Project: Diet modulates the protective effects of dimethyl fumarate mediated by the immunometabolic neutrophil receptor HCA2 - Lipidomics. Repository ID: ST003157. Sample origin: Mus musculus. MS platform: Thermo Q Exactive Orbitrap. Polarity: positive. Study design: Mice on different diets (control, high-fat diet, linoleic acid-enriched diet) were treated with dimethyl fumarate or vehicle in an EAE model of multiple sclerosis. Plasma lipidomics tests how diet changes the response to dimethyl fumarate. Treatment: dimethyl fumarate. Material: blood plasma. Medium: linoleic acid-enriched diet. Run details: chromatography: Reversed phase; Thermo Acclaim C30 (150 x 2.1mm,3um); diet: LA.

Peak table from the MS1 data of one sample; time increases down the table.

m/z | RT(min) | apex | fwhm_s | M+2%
456.402 | 4.56 | 4.5e5 | 12 | -
503.325 | 4.56 | 2.6e5 | 13 | -
568.188 | 4.56 | 2.4e5 | 6 | -
562.420 | 4.56 | 2.3e5 | 10 | -
657.453 | 4.56 | 2.0e5 | 16 | -
635.472 | 4.59 | 6.4e5 | 16 | -
470.418 | 4.59 | 2.2e5 | 9 | -
328.319 | 4.59 | 2.1e5 | 9 | -
488.428 | 4.59 | 2.1e5 | 9 | -
1334.736 | 4.63 | 3.8e5 | 11 | -
1351.764 | 4.63 | 2.7e5 | 9 | -
1356.719 | 4.63 | 2.3e5 | 9 | -
423.306 | 4.66 | 7.1e5 | 10 | -
429.208 | 4.66 | 2.7e5 | 6 | -
554.416 | 4.68 | 4.3e5 | 10 | -
576.397 | 4.68 | 3.3e5 | 6 | -
437.358 | 4.71 | 1.7e6 | 8 | -
544.336 | 4.71 | 1.3e6 | 12 | -
487.278 | 4.71 | 1.3e6 | 12 | -
656.468 | 4.71 | 1.3e6 | 8 | -
459.340 | 4.71 | 1.0e6 | 8 | -
720.455 | 4.71 | 7.6e5 | 7 | -
698.473 | 4.71 | 5.3e5 | 8 | -
542.320 | 4.71 | 4.8e5 | 10 | -
455.333 | 4.71 | 4.3e5 | 8 | -
727.499 | 4.71 | 3.2e5 | 7 | -
532.372 | 4.71 | 3.0e5 | 10 | -
705.516 | 4.71 | 2.8e5 | 6 | -
955.585 | 4.71 | 2.6e5 | 6 | -
562.325 | 4.71 | 2.5e5 | 12 | -
741.549 | 4.71 | 2.4e5 | 8 | -
694.439 | 4.71 | 2.2e5 | 6 | -
661.489 | 4.71 | 2.1e5 | 16 | -
546.351 | 4.73 | 5.8e6 | 10 | 5
1205.696 | 4.73 | 1.0e6 | 9 | -
518.320 | 4.73 | 9.8e5 | 12 | -
1227.677 | 4.73 | 8.3e5 | 9 | -
560.366 | 4.73 | 3.2e5 | 12 | -
459.246 | 4.73 | 3.2e5 | 10 | -
568.336 | 4.73 | 2.4e5 | 10 | -
818.587 | 4.73 | 2.1e5 | 18 | -
780.548 | 4.73 | 2.0e5 | 15 | -
1020.644 | 4.73 | 1.9e5 | 7 | -
812.539 | 4.77 | 3.5e5 | 14 | -
457.959 | 4.77 | 2.1e5 | 16 | -
578.415 | 4.80 | 8.2e6 | 12 | 6
600.398 | 4.80 | 5.4e6 | 8 | -
515.309 | 4.80 | 3.2e6 | 8 | -
582.387 | 4.80 | 1.2e6 | 10 | -
590.356 | 4.80 | 8.7e5 | 8 | -
727.526 | 4.80 | 7.3e5 | 8 | -
754.463 | 4.80 | 7.3e5 | 8 | -
642.369 | 4.80 | 6.5e5 | 10 | -
541.324 | 4.80 | 6.0e5 | 10 | -
657.434 | 4.80 | 5.8e5 | 10 | -
790.556 | 4.80 | 5.7e5 | 12 | -
709.447 | 4.80 | 5.6e5 | 10 | -
545.339 | 4.80 | 3.8e5 | 15 | -
893.169 | 4.80 | 3.5e5 | 12 | -
838.555 | 4.80 | 2.9e5 | 11 | -
875.554 | 4.80 | 2.9e5 | 45 | -
867.355 | 4.80 | 2.7e5 | 20 | -
1057.423 | 4.80 | 2.6e5 | 51 | -
485.262 | 4.80 | 2.6e5 | 10 | -
860.537 | 4.80 | 2.2e5 | 17 | -
929.579 | 4.80 | 2.0e5 | 20 | -
712.410 | 4.83 | 2.1e6 | 10 | -
585.350 | 4.83 | 2.0e6 | 8 | -
660.397 | 4.83 | 1.6e6 | 8 | -
702.211 | 4.83 | 8.3e5 | 8 | -
534.389 | 4.83 | 7.0e5 | 10 | -
703.211 | 4.83 | 6.4e5 | 8 | -
788.541 | 4.83 | 5.0e5 | 21 | -
729.400 | 4.83 | 4.9e5 | 6 | -
480.276 | 4.83 | 4.4e5 | 10 | -
732.481 | 4.83 | 3.9e5 | 8 | -
379.280 | 4.83 | 3.4e5 | 8 | -
810.522 | 4.83 | 3.4e5 | 15 | -
780.397 | 4.83 | 3.2e5 | 8 | -
1012.644 | 4.83 | 2.8e5 | 20 | -
498.286 | 4.83 | 2.7e5 | 8 | -
875.960 | 4.83 | 2.5e5 | 20 | -
844.730 | 4.83 | 2.4e5 | 42 | -
854.549 | 4.83 | 2.2e5 | 18 | -
710.499 | 4.83 | 2.2e5 | 8 | -
1149.728 | 4.83 | 2.0e5 | 38 | -
601.467 | 4.83 | 2.0e5 | 8 | -
667.475 | 4.86 | 3.2e6 | 9 | 7
990.631 | 4.86 | 3.2e5 | 68 | -
413.264 | 4.86 | 3.2e5 | 13 | -
866.314 | 4.86 | 2.3e5 | 20 | -
888.755 | 4.86 | 2.1e5 | 36 | -
816.569 | 4.86 | 2.0e5 | 25 | -
1212.683 | 4.86 | 2.0e5 | 7 | -
893.369 | 4.86 | 1.9e5 | 20 | -
827.320 | 4.90 | 3.2e5 | 18 | -
867.557 | 4.90 | 2.4e5 | 22 | -
880.562 | 4.90 | 2.3e5 | 53 | -
836.532 | 4.90 | 2.3e5 | 44 | -
968.364 | 4.93 | 2.3e5 | 17 | -
1316.726 | 4.95 | 2.3e6 | 10 | 28
393.295 | 4.95 | 1.2e6 | 11 | -
1338.707 | 4.95 | 1.0e6 | 8 | 36
1333.752 | 4.95 | 6.2e5 | 10 | -
893.569 | 4.95 | 2.1e5 | 24 | -
401.339 | 4.98 | 8.9e5 | 10 | -
1011.609 | 4.98 | 5.2e5 | 9 | -
818.716 | 4.98 | 2.3e5 | 43 | -
649.488 | 4.98 | 2.1e5 | 14 | -
818.315 | 4.98 | 2.1e5 | 23 | -
645.493 | 5.01 | 9.3e6 | 17 | 10
604.430 | 5.01 | 2.1e6 | 10 | -
473.315 | 5.01 | 1.7e6 | 9 | -
1006.657 | 5.01 | 1.6e6 | 9 | 22
1067.558 | 5.01 | 6.8e5 | 12 | -
681.514 | 5.01 | 6.6e5 | 9 | -
784.212 | 5.01 | 5.5e5 | 7 | 49
818.513 | 5.01 | 3.9e5 | 18 | -
495.297 | 5.01 | 3.9e5 | 9 | -
368.423 | 5.01 | 3.1e5 | 7 | -
1034.654 | 5.01 | 2.9e5 | 30 | -
856.283 | 5.01 | 2.4e5 | 14 | -
827.522 | 5.01 | 2.2e5 | 53 | -
818.112 | 5.01 | 2.1e5 | 28 | -
875.759 | 5.01 | 2.1e5 | 20 | -
1046.166 | 5.01 | 2.1e5 | 42 | -
1116.709 | 5.01 | 2.0e5 | 46 | -
999.571 | 5.04 | 3.1e6 | 12 | 24
369.349 | 5.04 | 2.9e6 | 9 | -
552.306 | 5.04 | 1.4e6 | 12 | -
648.456 | 5.04 | 1.1e6 | 12 | -
511.280 | 5.04 | 1.1e6 | 14 | -
1487.862 | 5.04 | 9.9e5 | 7 | 54
994.618 | 5.04 | 4.4e5 | 12 | 41
1976.153 | 5.04 | 3.6e5 | 7 | 100
1027.648 | 5.04 | 3.2e5 | 13 | 48
814.556 | 5.04 | 3.1e5 | 13 | -
800.905 | 5.04 | 3.0e5 | 39 | -
443.100 | 5.04 | 2.9e5 | 17 | -
748.544 | 5.04 | 2.6e5 | 7 | -
723.534 | 5.04 | 2.5e5 | 25 | -
836.125 | 5.04 | 2.4e5 | 39 | -
631.160 | 5.04 | 2.4e5 | 7 | -
631.228 | 5.04 | 2.3e5 | 7 | -
930.081 | 5.04 | 2.2e5 | 23 | -
1023.650 | 5.04 | 2.1e5 | 38 | -
1187.684 | 5.06 | 1.2e6 | 9 | -
866.215 | 5.06 | 4.3e5 | 13 | 50
1209.666 | 5.06 | 4.1e5 | 9 | -
1049.626 | 5.06 | 2.8e5 | 7 | -
871.549 | 5.06 | 2.5e5 | 44 | -
809.509 | 5.06 | 2.4e5 | 20 | -
579.267 | 5.11 | 7.1e5 | 14 | -
647.254 | 5.11 | 5.8e5 | 15 | -
878.263 | 5.11 | 3.0e5 | 14 | -
1035.411 | 5.11 | 2.8e5 | 41 | -
862.543 | 5.11 | 2.7e5 | 15 | -
715.242 | 5.11 | 2.2e5 | 14 | -
1045.669 | 5.11 | 2.0e5 | 48 | -
1035.161 | 5.16 | 2.7e5 | 54 | -
621.494 | 5.19 | 1.5e6 | 12 | -
633.494 | 5.21 | 1.7e6 | 14 | 9
655.476 | 5.21 | 6.1e5 | 9 | -
643.476 | 5.21 | 5.0e5 | 12 | -
674.473 | 5.21 | 4.8e5 | 11 | -
1023.903 | 5.21 | 3.2e5 | 32 | -
687.503 | 5.21 | 3.1e5 | 9 | -
897.563 | 5.21 | 2.8e5 | 27 | -
976.665 | 5.21 | 2.3e5 | 9 | -
908.571 | 5.21 | 2.2e5 | 28 | -
934.638 | 5.24 | 6.3e6 | 9 | 20
939.593 | 5.24 | 4.8e6 | 11 | 24
955.566 | 5.24 | 4.5e6 | 11 | 25
665.521 | 5.24 | 1.1e6 | 11 | -
991.386 | 5.24 | 3.9e5 | 44 | -
886.558 | 5.24 | 2.6e5 | 28 | -
426.335 | 5.24 | 2.3e5 | 7 | -
536.406 | 5.24 | 2.3e5 | 12 | -
1057.677 | 5.24 | 2.1e5 | 51 | -
849.542 | 5.24 | 2.0e5 | 60 | -
1002.141 | 5.27 | 3.9e5 | 50 | -
979.626 | 5.27 | 3.4e5 | 45 | -
946.606 | 5.27 | 3.1e5 | 74 | -
554.333 | 5.27 | 2.8e5 | 11 | -
1001.890 | 5.31 | 3.7e5 | 48 | -
1045.917 | 5.31 | 2.1e5 | 54 | -
700.495 | 5.34 | 1.5e6 | 11 | 9
592.432 | 5.34 | 6.1e5 | 15 | -
722.530 | 5.34 | 6.0e5 | 27 | -
678.513 | 5.34 | 5.9e5 | 9 | -
693.383 | 5.34 | 5.2e5 | 7 | -
968.870 | 5.34 | 4.7e5 | 44 | -
498.450 | 5.34 | 3.6e5 | 9 | -
1024.405 | 5.34 | 3.1e5 | 42 | -
1047.174 | 5.34 | 2.9e5 | 35 | -
899.337 | 5.34 | 2.2e5 | 45 | -
860.664 | 5.34 | 2.1e5 | 7 | -
1058.181 | 5.34 | 2.1e5 | 30 | -
564.437 | 5.37 | 2.4e6 | 11 | 5
566.417 | 5.37 | 1.4e6 | 11 | -
663.506 | 5.37 | 1.0e6 | 11 | -
968.619 | 5.37 | 3.6e5 | 60 | -
1024.153 | 5.37 | 3.3e5 | 50 | -
586.419 | 5.37 | 2.9e5 | 11 | -
924.593 | 5.37 | 2.5e5 | 47 | -
685.488 | 5.37 | 2.5e5 | 7 | -
588.399 | 5.37 | 2.3e5 | 7 | -
876.568 | 5.37 | 2.1e5 | 20 | -
538.422 | 5.40 | 5.3e6 | 12 | 5
560.404 | 5.40 | 6.4e5 | 11 | -
1002.898 | 5.40 | 6.3e5 | 33 | -
1003.150 | 5.40 | 5.9e5 | 40 | -
947.110 | 5.40 | 5.7e5 | 51 | -
991.639 | 5.40 | 5.4e5 | 49 | -
980.128 | 5.40 | 5.4e5 | 55 | -
1013.147 | 5.40 | 4.5e5 | 48 | -
946.858 | 5.40 | 4.3e5 | 44 | -
936.354 | 5.40 | 4.2e5 | 43 | -
990.884 | 5.40 | 3.8e5 | 39 | -
1035.917 | 5.40 | 3.4e5 | 34 | -
1012.896 | 5.40 | 3.4e5 | 43 | -
1035.663 | 5.40 | 3.3e5 | 50 | -
494.359 | 5.40 | 3.2e5 | 8 | -
1057.930 | 5.40 | 2.4e5 | 32 | -
877.829 | 5.40 | 2.4e5 | 27 | -
1013.905 | 5.43 | 5.5e5 | 33 | -
979.877 | 5.43 | 3.8e5 | 45 | -
958.116 | 5.46 | 5.3e5 | 52 | -
959.375 | 5.46 | 5.2e5 | 40 | -
936.103 | 5.46 | 4.5e5 | 48 | -
957.865 | 5.46 | 4.1e5 | 49 | -
866.067 | 5.46 | 2.5e5 | 57 | -
772.613 | 5.46 | 2.3e5 | 9 | -
854.806 | 5.46 | 2.1e5 | 54 | -
451.338 | 5.49 | 3.2e6 | 10 | -
879.689 | 5.49 | 6.2e5 | 9 | -
991.892 | 5.49 | 6.0e5 | 45 | -
991.135 | 5.49 | 4.4e5 | 53 | -
935.852 | 5.49 | 4.2e5 | 51 | -
970.633 | 5.49 | 3.4e5 | 42 | -
467.313 | 5.49 | 3.2e5 | 9 | -
833.047 | 5.49 | 2.8e5 | 54 | -
389.972 | 5.49 | 2.7e5 | 33 | -
411.346 | 5.49 | 2.6e5 | 9 | -
684.501 | 5.51 | 1.2e6 | 8 | -
970.131 | 5.51 | 6.9e5 | 31 | -
790.559 | 5.51 | 6.3e5 | 10 | -
510.451 | 5.51 | 6.1e5 | 11 | -
662.520 | 5.51 | 3.8e5 | 8 | -
552.196 | 5.51 | 2.4e5 | 7 | -
496.375 | 5.51 | 2.2e5 | 8 | -
776.232 | 5.54 | 3.3e5 | 8 | 57
959.628 | 5.54 | 3.2e5 | 36 | -
590.454 | 5.54 | 2.8e5 | 14 | -
728.588 | 5.54 | 2.6e5 | 7 | -
844.809 | 5.54 | 2.2e5 | 25 | -
959.124 | 5.57 | 7.2e5 | 36 | -
484.435 | 5.57 | 3.4e5 | 10 | -
665.495 | 5.57 | 2.5e5 | 9 | -
855.060 | 5.57 | 2.4e5 | 52 | -
970.884 | 5.57 | 2.0e5 | 25 | -
1233.731 | 5.60 | 1.1e6 | 12 | 26
816.574 | 5.60 | 8.5e5 | 33 | -
1255.712 | 5.60 | 5.0e5 | 11 | -
1031.004 | 5.60 | 2.1e5 | 32 | -
936.860 | 5.63 | 6.7e5 | 40 | -
903.588 | 5.63 | 4.1e5 | 55 | -
914.847 | 5.63 | 3.9e5 | 43 | -
473.323 | 5.63 | 3.3e5 | 8 | -
651.384 | 5.66 | 1.1e6 | 7 | -
969.879 | 5.66 | 7.7e5 | 41 | -
915.099 | 5.66 | 5.5e5 | 26 | -
441.297 | 5.66 | 4.9e5 | 25 | -
1001.649 | 5.66 | 4.5e5 | 36 | -
925.601 | 5.66 | 4.5e5 | 49 | -
957.622 | 5.66 | 3.9e5 | 45 | -
937.614 | 5.66 | 2.7e5 | 40 | -
892.078 | 5.66 | 2.5e5 | 41 | -
778.015 | 5.66 | 2.3e5 | 61 | -
1228.459 | 5.66 | 2.2e5 | 43 | -
624.447 | 5.70 | 1.6e6 | 8 | -
737.481 | 5.70 | 1.0e6 | 17 | -
958.873 | 5.70 | 8.5e5 | 31 | -
937.112 | 5.70 | 8.2e5 | 32 | -
844.306 | 5.70 | 6.3e5 | 44 | -
833.550 | 5.70 | 4.7e5 | 50 | -
902.834 | 5.70 | 4.5e5 | 20 | -
924.845 | 5.70 | 4.1e5 | 48 | -
913.839 | 5.70 | 3.6e5 | 41 | -
986.980 | 5.70 | 3.5e5 | 24 | -
800.781 | 5.70 | 3.4e5 | 41 | -
1199.778 | 5.70 | 3.3e5 | 17 | -
892.834 | 5.70 | 3.1e5 | 38 | -
767.509 | 5.70 | 2.5e5 | 11 | -
309.278 | 5.70 | 2.2e5 | 82 | -
1139.736 | 5.70 | 2.1e5 | 14 | -
887.577 | 5.70 | 2.1e5 | 19 | -
910.342 | 5.70 | 1.9e5 | 39 | -
774.564 | 5.72 | 2.3e6 | 12 | -
1407.020 | 5.72 | 2.2e6 | 7 | -
1429.003 | 5.72 | 1.9e6 | 10 | 41
685.468 | 5.72 | 1.2e6 | 12 | -
629.501 | 5.72 | 1.2e6 | 12 | -
796.547 | 5.72 | 1.1e6 | 17 | -
947.866 | 5.72 | 7.2e5 | 42 | -
947.614 | 5.72 | 6.3e5 | 48 | -
904.092 | 5.72 | 5.3e5 | 21 | -
694.501 | 5.72 | 5.1e5 | 26 | -
804.554 | 5.72 | 4.9e5 | 15 | -
582.450 | 5.72 | 4.9e5 | 12 | -
870.567 | 5.72 | 4.8e5 | 34 | -
1213.784 | 5.72 | 4.4e5 | 22 | -
838.558 | 5.72 | 4.2e5 | 26 | -
840.456 | 5.72 | 4.1e5 | 13 | -
818.588 | 5.72 | 3.9e5 | 27 | -
770.533 | 5.72 | 3.9e5 | 22 | -
881.071 | 5.72 | 3.8e5 | 30 | -
774.491 | 5.72 | 3.6e5 | 10 | -
888.332 | 5.72 | 3.6e5 | 23 | -
971.969 | 5.72 | 3.5e5 | 23 | -
842.589 | 5.72 | 3.5e5 | 21 | -
1243.136 | 5.72 | 3.3e5 | 10 | -
1199.445 | 5.72 | 3.2e5 | 21 | -
794.531 | 5.72 | 3.0e5 | 27 | -
1139.401 | 5.72 | 2.8e5 | 27 | -
840.574 | 5.72 | 2.7e5 | 31 | -
1153.740 | 5.72 | 2.7e5 | 21 | -
866.821 | 5.72 | 2.5e5 | 48 | -
941.594 | 5.72 | 2.5e5 | 10 | -
788.768 | 5.72 | 2.5e5 | 12 | -
832.543 | 5.72 | 2.4e5 | 48 | -
900.091 | 5.72 | 2.4e5 | 16 | -
856.067 | 5.72 | 2.4e5 | 27 | -
891.826 | 5.72 | 2.1e5 | 37 | -
480.277 | 5.77 | 9.5e6 | 10 | -
760.515 | 5.77 | 8.7e6 | 12 | 14
738.533 | 5.77 | 6.4e6 | 10 | 13
782.497 | 5.77 | 6.0e6 | 15 | 14
498.288 | 5.77 | 5.6e6 | 10 | -
1476.060 | 5.77 | 3.4e6 | 10 | 63
462.267 | 5.77 | 2.8e6 | 10 | -
610.420 | 5.77 | 2.6e6 | 12 | -
750.507 | 5.77 | 2.6e6 | 10 | -
1498.045 | 5.77 | 2.4e6 | 10 | 60
1542.006 | 5.77 | 2.3e6 | 10 | 49
1520.024 | 5.77 | 2.0e6 | 10 | 58
850.484 | 5.77 | 1.7e6 | 13 | 25
800.578 | 5.77 | 1.5e6 | 15 | -
780.553 | 5.77 | 9.3e5 | 15 | -
720.519 | 5.77 | 8.9e5 | 15 | -
772.488 | 5.77 | 8.2e5 | 13 | -
1432.962 | 5.77 | 7.9e5 | 9 | -
823.567 | 5.77 | 7.5e5 | 15 | -
540.335 | 5.77 | 7.1e5 | 10 | -
789.524 | 5.77 | 5.9e5 | 38 | -
833.299 | 5.77 | 5.9e5 | 36 | -
1105.516 | 5.77 | 5.6e5 | 10 | -
986.644 | 5.77 | 5.6e5 | 17 | -
682.486 | 5.77 | 5.1e5 | 10 | -
988.654 | 5.77 | 4.8e5 | 13 | -
866.569 | 5.77 | 4.7e5 | 22 | -
1127.500 | 5.77 | 4.4e5 | 10 | -
915.598 | 5.77 | 4.4e5 | 15 | -
881.827 | 5.77 | 4.3e5 | 20 | -
1199.109 | 5.77 | 4.2e5 | 15 | -
844.054 | 5.77 | 3.9e5 | 26 | -
1610.995 | 5.77 | 3.9e5 | 10 | -
986.459 | 5.77 | 3.6e5 | 13 | -
1212.444 | 5.77 | 3.6e5 | 17 | 65
1169.423 | 5.77 | 3.5e5 | 18 | -
877.074 | 5.77 | 3.4e5 | 21 | -
892.582 | 5.77 | 3.3e5 | 52 | -
904.343 | 5.77 | 3.3e5 | 28 | -
826.592 | 5.77 | 3.2e5 | 20 | -
902.581 | 5.77 | 3.1e5 | 55 | -
972.303 | 5.77 | 3.0e5 | 25 | -
1125.060 | 5.77 | 2.8e5 | 18 | -
1154.075 | 5.77 | 2.4e5 | 25 | -
1168.415 | 5.77 | 2.4e5 | 25 | -
911.100 | 5.77 | 2.3e5 | 21 | -
1168.751 | 5.77 | 2.2e5 | 43 | -
1125.396 | 5.77 | 2.1e5 | 32 | -
1183.426 | 5.77 | 2.1e5 | 37 | -
776.579 | 5.81 | 4.6e6 | 11 | 12
798.562 | 5.81 | 2.8e6 | 16 | -
613.383 | 5.81 | 1.7e6 | 11 | -
1128.734 | 5.81 | 1.7e6 | 13 | -
688.431 | 5.81 | 1.0e6 | 14 | -
918.472 | 5.81 | 8.9e5 | 13 | -
820.547 | 5.81 | 8.3e5 | 18 | -
746.532 | 5.81 | 7.7e5 | 14 | -
800.280 | 5.81 | 5.7e5 | 32 | -
822.293 | 5.81 | 5.5e5 | 34 | -
772.548 | 5.81 | 5.3e5 | 29 | -
866.318 | 5.81 | 4.9e5 | 49 | -
822.041 | 5.81 | 4.4e5 | 46 | -
1061.028 | 5.81 | 4.0e5 | 38 | -
846.561 | 5.81 | 4.0e5 | 20 | -
1046.017 | 5.81 | 3.8e5 | 43 | -
899.839 | 5.81 | 3.5e5 | 27 | -
